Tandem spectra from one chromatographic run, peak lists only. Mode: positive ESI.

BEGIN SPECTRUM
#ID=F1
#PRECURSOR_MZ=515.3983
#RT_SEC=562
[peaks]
99.0762 5
223.0478 6
231.1407 20
240.1394 7
313.2011 22
314.2141 8
331.2133 6
338.0598 6
343.2019 6
350.2559 100
350.7592 34
350.9762 6
351.2578 20
370.7825 6
372.2438 7
387.2605 9
388.2597 5
513.1518 6
END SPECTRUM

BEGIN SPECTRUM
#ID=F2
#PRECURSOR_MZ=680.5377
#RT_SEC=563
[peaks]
231.1429 3
331.2135 4
350.2604 10
350.7588 6
353.2674 100
354.2717 14
515.3981 5
END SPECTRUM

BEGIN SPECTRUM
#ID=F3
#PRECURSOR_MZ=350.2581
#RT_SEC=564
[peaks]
85.0645 4
90.0153 6
121.0351 8
123.0110 4
131.9734 4
139.0487 4
167.0268 5
223.0362 7
223.0879 4
239.2378 7
313.2020 12
313.2644 12
314.2086 5
314.2719 4
322.9367 5
331.2193 18
332.2338 6
350.2574 100
END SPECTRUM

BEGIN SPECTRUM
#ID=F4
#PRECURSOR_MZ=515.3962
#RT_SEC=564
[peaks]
109.0998 6
112.0239 13
223.0420 10
231.1464 19
240.1516 8
313.2081 12
331.2185 23
332.2119 19
350.2561 100
350.3335 7
350.7623 72
351.2680 18
351.7672 13
359.7610 7
363.1548 7
386.2849 8
387.2435 8
405.2367 8
END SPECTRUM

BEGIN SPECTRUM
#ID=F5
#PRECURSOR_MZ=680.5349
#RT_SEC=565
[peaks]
138.9246 4
149.0446 4
159.0999 4
171.1102 5
326.2404 5
333.2101 6
335.0420 5
347.1575 4
351.3072 6
353.2658 100
354.2675 14
388.2307 4
448.0303 5
473.1472 4
540.1365 4
553.5126 5
603.1340 5
677.4891 14
END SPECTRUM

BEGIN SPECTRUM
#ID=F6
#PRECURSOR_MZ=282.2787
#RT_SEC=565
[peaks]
81.0709 13
83.0814 14
95.0734 12
97.0991 11
121.1022 14
126.1379 11
128.1422 16
135.1155 14
151.1467 12
153.1632 9
155.1431 10
167.1412 11
170.1534 11
179.0188 11
181.1579 16
211.9184 11
265.2540 49
282.2744 100
END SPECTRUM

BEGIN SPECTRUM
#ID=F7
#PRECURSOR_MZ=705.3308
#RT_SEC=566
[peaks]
195.0811 13
210.0932 13
226.1547 12
271.0779 11
377.2346 10
415.1699 12
431.1879 11
435.1844 10
475.2046 15
477.2250 16
518.2602 11
523.2439 10
535.2235 12
549.2417 15
565.2454 10
608.2618 100
609.2644 19
701.4574 18
END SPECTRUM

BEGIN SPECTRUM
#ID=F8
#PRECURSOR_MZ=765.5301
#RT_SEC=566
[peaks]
101.0650 5
154.0857 5
177.1081 6
265.0178 4
320.1823 7
337.0970 5
356.9769 7
416.1376 5
426.1082 8
513.1677 5
538.6556 6
541.3682 5
673.1671 7
705.3702 5
706.2141 7
737.1545 8
748.3452 5
765.5284 100
END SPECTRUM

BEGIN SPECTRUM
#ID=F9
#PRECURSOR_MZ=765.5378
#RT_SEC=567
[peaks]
202.0054 10
216.0883 11
227.1222 12
257.2535 8
269.1783 9
325.1548 13
338.9217 11
358.9802 11
459.2117 8
497.2605 12
566.5934 9
595.3277 9
619.2414 9
632.7934 8
642.4446 7
737.3542 10
761.5788 9
765.5335 100
END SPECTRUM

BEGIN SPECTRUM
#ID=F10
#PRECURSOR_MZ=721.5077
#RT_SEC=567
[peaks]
137.0923 2
276.1906 3
281.1728 5
361.0063 2
398.0518 2
417.0306 2
503.3156 2
504.4888 3
529.1412 2
541.4122 2
542.3901 3
549.2500 3
561.4068 5
583.2850 2
622.2836 2
631.4089 3
718.5662 3
721.5087 100
END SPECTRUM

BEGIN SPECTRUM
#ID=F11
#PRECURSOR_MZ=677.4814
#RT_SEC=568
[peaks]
162.0094 2
164.9152 2
164.9829 2
172.0071 2
199.0389 2
227.1716 2
235.1318 2
274.0058 2
372.0933 2
389.2256 2
402.8570 2
468.8727 2
476.2207 2
664.5458 2
673.5399 4
675.2935 2
675.4197 3
677.4772 100
END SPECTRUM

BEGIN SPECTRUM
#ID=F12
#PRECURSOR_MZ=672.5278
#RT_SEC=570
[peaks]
89.0590 100
155.0683 84
247.1185 66
312.0993 97
337.1566 66
450.7183 59
474.2162 72
491.0637 75
505.6739 94
547.3235 72
574.9625 84
589.9568 72
607.2612 84
637.0859 56
655.4888 69
669.0098 59
669.2838 69
669.4097 66
END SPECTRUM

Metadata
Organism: Citrus sinensis
Instrument: maXis 4G
Sample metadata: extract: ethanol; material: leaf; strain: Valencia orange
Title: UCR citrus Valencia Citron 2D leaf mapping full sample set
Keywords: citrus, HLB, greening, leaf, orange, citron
